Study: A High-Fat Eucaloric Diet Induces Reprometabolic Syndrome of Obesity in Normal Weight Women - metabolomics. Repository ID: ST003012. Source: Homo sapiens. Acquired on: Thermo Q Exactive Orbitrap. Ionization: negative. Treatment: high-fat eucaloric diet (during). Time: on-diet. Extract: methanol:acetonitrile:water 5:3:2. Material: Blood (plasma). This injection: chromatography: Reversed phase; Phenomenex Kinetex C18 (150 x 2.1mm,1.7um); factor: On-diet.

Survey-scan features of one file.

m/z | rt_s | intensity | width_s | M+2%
98.035 | 205 | 2.7e5 | 47 | -
84.019 | 205 | 1.3e5 | 40 | -
162.054 | 205 | 8.2e4 | 5 | -
259.095 | 205 | 8.0e4 | 12 | -
176.065 | 205 | 7.7e4 | 5 | -
160.937 | 205 | 7.3e4 | 2 | -
780.575 | 205 | 6.3e4 | 2 | -
191.057 | 205 | 4.3e5 | 49 | -
244.084 | 205 | 1.1e5 | 41 | -
319.143 | 205 | 1.1e5 | 27 | -
657.336 | 205 | 8.4e4 | 6 | -
239.059 | 205 | 6.9e4 | 2 | -
200.077 | 205 | 6.7e4 | 3 | -
112.014 | 206 | 7.8e4 | 9 | -
495.406 | 207 | 1.6e5 | 3 | -
281.127 | 207 | 1.2e5 | 33 | -
117.027 | 207 | 1.1e5 | 37 | -
293.180 | 207 | 8.7e4 | 2 | -
207.088 | 207 | 6.1e4 | 1 | -
159.999 | 208 | 1.3e5 | 4 | -
214.073 | 208 | 3.9e5 | 41 | -
187.081 | 208 | 2.7e5 | 33 | -
249.089 | 208 | 2.1e5 | 29 | -
253.085 | 208 | 1.8e5 | 18 | -
164.057 | 208 | 1.7e5 | 41 | -
257.116 | 208 | 1.6e5 | 29 | -
262.085 | 208 | 1.3e5 | 12 | -
303.112 | 208 | 1.3e5 | 14 | -
185.070 | 208 | 1.1e5 | 15 | -
344.138 | 208 | 1.1e5 | 8 | -
318.122 | 208 | 1.0e5 | 3 | -
147.055 | 208 | 1.0e5 | 26 | -
309.122 | 208 | 9.6e4 | 21 | -
190.109 | 208 | 8.8e4 | 8 | -
212.077 | 208 | 8.7e4 | 4 | -
215.094 | 208 | 8.6e4 | 25 | -
258.100 | 208 | 8.3e4 | 3 | -
139.061 | 208 | 7.9e4 | 11 | -
321.122 | 208 | 7.5e4 | 6 | -
201.053 | 208 | 7.4e4 | 4 | -
150.049 | 208 | 6.8e4 | 6 | -
115.039 | 208 | 6.6e4 | 6 | -
254.116 | 208 | 2.1e5 | 33 | -
445.372 | 208 | 1.2e5 | 2 | -
332.138 | 208 | 1.1e5 | 3 | -
194.048 | 208 | 7.0e4 | 2 | -
751.548 | 208 | 7.0e4 | 7 | -
395.328 | 208 | 6.7e4 | 2 | -
351.252 | 209 | 2.3e5 | 4 | -
203.057 | 209 | 1.6e5 | 41 | -
589.518 | 209 | 1.2e5 | 2 | -
70.816 | 209 | 1.2e5 | 3 | -
343.286 | 209 | 1.1e5 | 2 | -
152.082 | 209 | 9.7e4 | 39 | -
128.009 | 209 | 7.7e4 | 3 | -
140.009 | 209 | 7.4e4 | 5 | -
420.324 | 209 | 7.4e4 | 2 | -
330.123 | 209 | 7.0e4 | 6 | -
220.084 | 209 | 6.9e4 | 7 | -
121.022 | 209 | 6.8e4 | 4 | -
225.053 | 209 | 6.0e4 | 2 | -
197.066 | 209 | 5.4e4 | 2 | -
156.056 | 209 | 4.1e5 | 42 | -
185.057 | 209 | 2.6e5 | 29 | -
181.051 | 209 | 2.2e5 | 27 | -
214.092 | 209 | 1.8e5 | 19 | -
757.657 | 209 | 1.2e5 | 4 | -
229.121 | 209 | 1.1e5 | 11 | -
348.302 | 209 | 8.7e4 | 3 | -
306.123 | 209 | 8.1e4 | 22 | -
251.105 | 209 | 2.9e5 | 26 | -
276.101 | 209 | 1.9e5 | 29 | -
189.041 | 209 | 1.5e5 | 15 | -
144.030 | 209 | 1.3e5 | 25 | -
263.105 | 209 | 1.2e5 | 22 | -
402.313 | 209 | 1.1e5 | 2 | -
381.313 | 209 | 1.1e5 | 2 | -
239.069 | 209 | 1.1e5 | 34 | -
161.010 | 209 | 1.1e5 | 10 | -
184.026 | 209 | 1.1e5 | 5 | -
417.324 | 209 | 1.0e5 | 2 | -
201.097 | 209 | 9.3e4 | 32 | -
236.069 | 209 | 9.0e4 | 16 | -
280.096 | 209 | 7.9e4 | 8 | -
112.014 | 209 | 7.7e4 | 7 | -
183.030 | 209 | 7.7e4 | 2 | -
256.132 | 209 | 7.5e4 | 2 | -
171.042 | 209 | 7.2e4 | 2 | -
211.082 | 209 | 6.8e4 | 3 | -
160.014 | 209 | 6.2e4 | 2 | -
129.019 | 209 | 5.7e4 | 3 | -
148.034 | 210 | 6.7e4 | 6 | -
202.037 | 210 | 8.5e4 | 5 | -
309.280 | 210 | 3.5e5 | 2 | -
67.029 | 211 | 2.7e5 | 48 | -
119.043 | 211 | 1.9e5 | 30 | -
147.038 | 211 | 7.2e4 | 13 | -
128.010 | 211 | 6.6e4 | 3 | -
109.022 | 211 | 6.3e4 | 3 | -
128.024 | 212 | 1.1e5 | 30 | -
792.577 | 212 | 9.3e4 | 4 | -
108.027 | 212 | 8.0e4 | 5 | -
117.931 | 212 | 7.0e4 | 6 | -
158.059 | 212 | 6.9e4 | 4 | -
154.025 | 212 | 5.7e4 | 2 | -
611.330 | 212 | 7.9e4 | 8 | -
403.325 | 212 | 7.3e4 | 8 | -
344.138 | 212 | 6.2e4 | 4 | -
101.034 | 212 | 6.3e4 | 5 | -
228.100 | 213 | 3.2e5 | 33 | -
119.048 | 213 | 1.9e5 | 16 | -
203.105 | 213 | 1.0e5 | 31 | -
211.082 | 213 | 8.6e4 | 3 | -
107.031 | 213 | 7.6e4 | 5 | -
113.071 | 213 | 6.4e4 | 4 | -
598.371 | 213 | 6.1e4 | 2 | -
124.058 | 213 | 5.7e4 | 3 | -
111.038 | 213 | 5.2e4 | 4 | -
79.029 | 213 | 2.2e5 | 31 | -
318.122 | 213 | 7.7e4 | 13 | -
453.271 | 213 | 6.3e4 | 3 | -
199.062 | 214 | 1.6e5 | 35 | -
268.096 | 214 | 1.5e5 | 29 | -
268.132 | 214 | 1.4e5 | 8 | -
224.069 | 214 | 1.2e5 | 35 | -
134.046 | 214 | 1.2e5 | 31 | -
253.104 | 214 | 1.2e5 | 34 | -
236.094 | 214 | 9.2e4 | 9 | -
213.097 | 214 | 8.1e4 | 2 | -
117.931 | 214 | 8.1e4 | 3 | -
151.070 | 214 | 7.9e4 | 28 | -
794.571 | 214 | 7.5e4 | 5 | -
207.088 | 214 | 7.2e4 | 11 | -
186.067 | 214 | 7.2e4 | 5 | -
92.013 | 214 | 7.1e4 | 5 | -
163.098 | 214 | 5.8e4 | 2 | -
175.081 | 214 | 5.6e4 | 3 | -
241.217 | 214 | 5.3e4 | 2 | -
197.058 | 214 | 2.7e5 | 29 | -
305.127 | 214 | 2.0e5 | 29 | -
162.086 | 214 | 8.2e4 | 27 | -
595.494 | 214 | 5.8e4 | 3 | -
167.057 | 214 | 5.2e4 | 1 | -
594.376 | 214 | 8.0e4 | 7 | -
100.022 | 215 | 5.8e4 | 4 | -
96.044 | 215 | 5.7e4 | 5 | -
117.931 | 215 | 8.5e4 | 3 | -
140.009 | 215 | 7.0e4 | 4 | -
105.019 | 215 | 6.5e4 | 5 | -
140.985 | 215 | 6.1e4 | 5 | -
71.012 | 215 | 5.3e4 | 5 | -
121.027 | 215 | 2.7e5 | 17 | -
114.008 | 215 | 1.6e5 | 26 | -
213.053 | 215 | 1.3e5 | 23 | -
148.014 | 215 | 1.3e5 | 18 | -
110.071 | 215 | 1.2e5 | 30 | -
141.029 | 215 | 1.1e5 | 46 | -
248.080 | 215 | 7.5e4 | 5 | -
141.066 | 215 | 7.3e4 | 5 | -
192.089 | 215 | 7.2e4 | 9 | -
197.066 | 215 | 6.6e4 | 5 | -
166.025 | 215 | 5.7e4 | 6 | -
182.046 | 216 | 4.2e5 | 28 | -
132.019 | 216 | 4.1e5 | 26 | -
141.020 | 216 | 4.0e5 | 10 | -
186.041 | 216 | 2.7e5 | 12 | -
102.008 | 216 | 2.6e5 | 10 | -
109.003 | 216 | 2.5e5 | 11 | -
171.030 | 216 | 1.9e5 | 10 | -
215.068 | 216 | 1.7e5 | 33 | -
93.027 | 216 | 1.7e5 | 36 | -
208.062 | 216 | 1.7e5 | 26 | -
151.025 | 216 | 1.6e5 | 8 | -
167.035 | 216 | 1.4e5 | 18 | -
212.057 | 216 | 1.4e5 | 28 | -
184.026 | 216 | 1.2e5 | 10 | -
160.025 | 216 | 1.1e5 | 9 | -
174.030 | 216 | 1.0e5 | 3 | -
79.016 | 216 | 9.5e4 | 3 | -
197.046 | 216 | 8.0e4 | 5 | -
128.009 | 216 | 7.6e4 | 2 | -
153.030 | 216 | 6.5e4 | 4 | -
108.046 | 216 | 1.3e5 | 20 | -
106.051 | 216 | 9.7e4 | 5 | -
106.047 | 216 | 6.4e4 | 4 | -
207.042 | 216 | 6.4e4 | 5 | -
200.057 | 216 | 3.1e5 | 30 | -
144.019 | 216 | 2.7e5 | 6 | -
156.031 | 216 | 2.5e5 | 9 | -
158.035 | 216 | 2.3e5 | 28 | -
135.019 | 216 | 2.1e5 | 38 | -
144.043 | 216 | 1.9e5 | 24 | -
185.046 | 216 | 1.7e5 | 22 | -
209.058 | 216 | 1.7e5 | 19 | -
235.074 | 216 | 1.7e5 | 29 | -
162.030 | 216 | 1.6e5 | 28 | -
198.042 | 216 | 1.6e5 | 11 | -
154.040 | 216 | 1.5e5 | 28 | -
176.046 | 216 | 1.3e5 | 24 | -
142.015 | 216 | 1.2e5 | 10 | -
157.015 | 216 | 1.2e5 | 9 | -
124.998 | 216 | 1.1e5 | 27 | -
183.042 | 216 | 1.1e5 | 21 | -
159.050 | 216 | 1.0e5 | 26 | -
183.031 | 216 | 9.7e4 | 8 | -
221.058 | 216 | 9.4e4 | 22 | -
139.014 | 216 | 9.2e4 | 4 | -
160.014 | 216 | 9.2e4 | 6 | -
216.052 | 216 | 8.9e4 | 32 | -
201.041 | 216 | 7.7e4 | 3 | -
195.042 | 216 | 7.6e4 | 6 | -
612.386 | 216 | 7.2e4 | 5 | -
171.042 | 216 | 6.9e4 | 6 | -
100.925 | 216 | 6.3e4 | 3 | -
119.024 | 217 | 3.6e5 | 30 | -
168.031 | 217 | 1.5e5 | 6 | -
178.081 | 217 | 5.8e4 | 4 | -
80.000 | 218 | 1.9e5 | 6 | -
175.025 | 218 | 1.4e5 | 19 | -
121.003 | 218 | 1.3e5 | 34 | -
77.013 | 218 | 1.0e5 | 17 | -
106.028 | 218 | 9.8e4 | 5 | -
551.363 | 218 | 5.1e4 | 2 | -
137.046 | 218 | 3.0e5 | 30 | -
218.068 | 218 | 1.3e5 | 29 | -
126.030 | 218 | 1.1e5 | 41 | -
245.116 | 218 | 9.1e4 | 17 | -
344.138 | 218 | 8.9e4 | 7 | -
154.025 | 218 | 8.1e4 | 2 | -
106.047 | 218 | 7.7e4 | 7 | -
190.109 | 218 | 7.3e4 | 5 | -
160.087 | 218 | 6.8e4 | 7 | -
176.065 | 218 | 6.7e4 | 7 | -
266.116 | 219 | 4.4e5 | 19 | -
238.085 | 219 | 3.6e5 | 19 | -
229.084 | 219 | 3.5e5 | 30 | -
240.100 | 219 | 3.2e5 | 41 | -
173.057 | 219 | 2.9e5 | 29 | -
176.057 | 219 | 2.9e5 | 37 | -
227.069 | 219 | 1.7e5 | 29 | -
280.132 | 219 | 1.6e5 | 28 | -
120.043 | 219 | 1.5e5 | 30 | -
123.038 | 219 | 1.4e5 | 29 | -
212.069 | 219 | 1.3e5 | 28 | -
199.081 | 219 | 1.3e5 | 42 | -
106.010 | 219 | 1.3e5 | 3 | -
214.084 | 219 | 1.2e5 | 19 | -
277.096 | 219 | 1.2e5 | 14 | -
269.116 | 219 | 1.1e5 | 10 | -
238.093 | 219 | 8.9e4 | 12 | -
294.111 | 219 | 7.1e4 | 8 | -
129.032 | 219 | 6.5e4 | 12 | -
162.054 | 219 | 5.9e4 | 5 | -
186.066 | 219 | 5.7e4 | 3 | -
226.073 | 219 | 1.4e5 | 15 | -
270.111 | 219 | 1.3e5 | 33 | -
217.084 | 219 | 1.3e5 | 49 | -
145.038 | 219 | 1.3e5 | 29 | -
317.127 | 219 | 1.0e5 | 29 | -
257.079 | 219 | 7.8e4 | 3 | -
271.095 | 219 | 7.6e4 | 5 | -
256.132 | 219 | 6.6e4 | 3 | -
138.030 | 220 | 3.6e5 | 32 | -
133.014 | 220 | 3.3e5 | 9 | -
163.025 | 220 | 3.1e5 | 8 | -
136.014 | 220 | 2.2e5 | 27 | -
133.998 | 220 | 1.4e5 | 11 | -
190.036 | 220 | 1.2e5 | 16 | -
130.027 | 220 | 1.0e5 | 12 | -
83.000 | 220 | 8.1e4 | 13 | -
129.019 | 220 | 6.6e4 | 2 | -
284.127 | 220 | 6.5e4 | 3 | -
153.030 | 220 | 5.5e4 | 3 | -
123.030 | 220 | 3.9e5 | 18 | -
174.041 | 220 | 3.6e5 | 17 | -
145.015 | 220 | 3.6e5 | 8 | -
123.019 | 220 | 2.9e5 | 46 | -
106.003 | 220 | 2.0e5 | 14 | -
121.014 | 220 | 1.8e5 | 7 | -
121.998 | 220 | 1.6e5 | 18 | -
132.030 | 220 | 1.5e5 | 27 | -
107.011 | 220 | 1.4e5 | 7 | -
148.025 | 220 | 1.1e5 | 15 | -
109.998 | 220 | 1.0e5 | 9 | -
201.053 | 220 | 1.0e5 | 11 | -
96.019 | 220 | 9.9e4 | 17 | -
103.016 | 220 | 9.5e4 | 4 | -
202.037 | 220 | 9.1e4 | 10 | -
82.016 | 220 | 7.3e4 | 7 | -
162.049 | 220 | 5.7e4 | 5 | -
186.086 | 220 | 4.8e4 | 4 | -
116.923 | 220 | 3.8e5 | 8 | -
117.931 | 221 | 1.0e5 | 2 | -
92.013 | 221 | 7.4e4 | 6 | -
112.954 | 221 | 4.7e4 | 3 | -
224.077 | 221 | 4.5e4 | 3 | -
106.028 | 222 | 8.9e4 | 5 | -
114.948 | 222 | 7.1e4 | 11 | -
201.041 | 222 | 6.1e4 | 3 | -
116.034 | 222 | 5.3e4 | 3 | -
108.032 | 222 | 2.2e5 | 30 | -
190.062 | 222 | 1.0e5 | 8 | -
111.038 | 222 | 8.0e4 | 5 | -
108.027 | 222 | 8.0e4 | 4 | -
174.933 | 223 | 8.9e4 | 15 | -
65.997 | 223 | 4.2e5 | 38 | -
264.101 | 223 | 3.9e5 | 38 | -
84.008 | 223 | 3.5e5 | 55 | -
156.944 | 223 | 2.6e5 | 8 | -
182.950 | 223 | 2.3e5 | 11 | -
132.922 | 223 | 2.1e5 | 9 | -
177.041 | 223 | 2.1e5 | 28 | -
162.041 | 223 | 1.8e5 | 8 | -
205.966 | 223 | 1.5e5 | 9 | -
201.957 | 223 | 1.4e5 | 8 | -
135.038 | 223 | 1.4e5 | 30 | -
140.024 | 223 | 1.2e5 | 29 | -
248.080 | 223 | 1.1e5 | 4 | -
112.014 | 223 | 1.0e5 | 8 | -
161.010 | 223 | 1.0e5 | 5 | -
149.035 | 223 | 9.7e4 | 7 | -
139.061 | 223 | 8.3e4 | 12 | -
211.081 | 223 | 8.2e4 | 4 | -
186.067 | 223 | 7.8e4 | 3 | -
105.019 | 223 | 7.6e4 | 5 | -
105.027 | 223 | 7.2e4 | 4 | -
147.075 | 223 | 6.8e4 | 6 | -
671.351 | 223 | 6.1e4 | 7 | -
132.038 | 224 | 3.5e5 | 29 | -
133.040 | 224 | 3.4e5 | 49 | -
206.076 | 224 | 8.4e4 | 16 | -
593.479 | 224 | 7.4e4 | 4 | -
215.093 | 224 | 7.1e4 | 4 | -
220.084 | 224 | 5.3e4 | 4 | -
151.050 | 224 | 1.4e5 | 34 | -
147.055 | 224 | 1.0e5 | 5 | -
140.939 | 224 | 1.0e5 | 3 | -
126.066 | 224 | 5.9e4 | 5 | -
346.993 | 225 | 4.0e5 | 4 | -
885.551 | 225 | 2.5e5 | 4 | -
81.044 | 225 | 1.9e5 | 4 | -
178.066 | 225 | 1.1e5 | 4 | -
185.074 | 225 | 1.0e5 | 3 | -
180.033 | 225 | 9.7e4 | 3 | -
100.925 | 225 | 9.3e4 | 7 | -
94.028 | 225 | 8.8e4 | 36 | -
192.088 | 225 | 7.6e4 | 4 | -
246.100 | 225 | 7.0e4 | 6 | -
262.988 | 225 | 6.9e4 | 8 | -
688.582 | 225 | 6.8e4 | 3 | -
192.082 | 225 | 6.5e4 | 4 | -
176.065 | 225 | 6.5e4 | 3 | -
66.016 | 225 | 5.9e4 | 2 | -
140.045 | 225 | 2.3e5 | 50 | -
194.049 | 225 | 1.7e5 | 2 | -
207.088 | 225 | 7.7e4 | 3 | -
258.100 | 225 | 6.0e4 | 3 | -
288.073 | 225 | 1.6e5 | 1 | -
124.059 | 225 | 6.1e4 | 4 | -
750.547 | 226 | 2.4e5 | 3 | -
595.495 | 226 | 2.1e5 | 5 | -
744.556 | 226 | 2.0e5 | 4 | -
134.893 | 226 | 1.8e5 | 3 | -
922.492 | 226 | 1.6e5 | 4 | 25
453.271 | 226 | 6.0e4 | 5 | -
403.325 | 226 | 4.7e4 | 2 | -
160.935 | 226 | 3.9e5 | 5 | -
816.577 | 226 | 3.4e5 | 6 | -
890.593 | 226 | 2.8e5 | 3 | 21
818.593 | 226 | 2.6e5 | 3 | -
742.540 | 226 | 2.5e5 | 3 | -
700.530 | 226 | 2.0e5 | 4 | -
820.607 | 226 | 1.3e5 | 2 | -
764.547 | 226 | 1.3e5 | 2 | -
840.577 | 226 | 1.0e5 | 5 | -
844.608 | 226 | 7.2e4 | 2 | -
161.935 | 226 | 5.9e4 | 4 | -
842.592 | 226 | 5.3e4 | 4 | -
748.529 | 226 | 5.2e4 | 2 | -
722.514 | 226 | 4.4e4 | 2 | -
96.178 | 226 | 4.1e4 | 3 | -
239.060 | 226 | 3.9e4 | 1 | -
256.847 | 227 | 3.3e5 | 4 | -
716.525 | 227 | 1.5e5 | 4 | -
257.847 | 227 | 8.0e4 | 3 | -
164.035 | 227 | 7.8e4 | 2 | -
207.105 | 227 | 6.2e4 | 3 | -
174.886 | 227 | 6.1e4 | 8 | -
254.852 | 227 | 4.1e4 | 2 | -
876.577 | 227 | 3.8e5 | 3 | 24
351.203 | 227 | 1.6e5 | 2 | -
806.592 | 227 | 1.5e5 | 4 | -
826.562 | 227 | 1.2e5 | 3 | -
94.509 | 227 | 1.2e5 | 2 | -
830.593 | 227 | 1.1e5 | 3 | -
828.576 | 227 | 8.7e4 | 3 | -
201.906 | 227 | 8.1e4 | 3 | -
274.886 | 227 | 5.1e4 | 2 | -
86.284 | 227 | 5.0e4 | 3 | -
272.821 | 227 | 3.7e4 | 3 | -
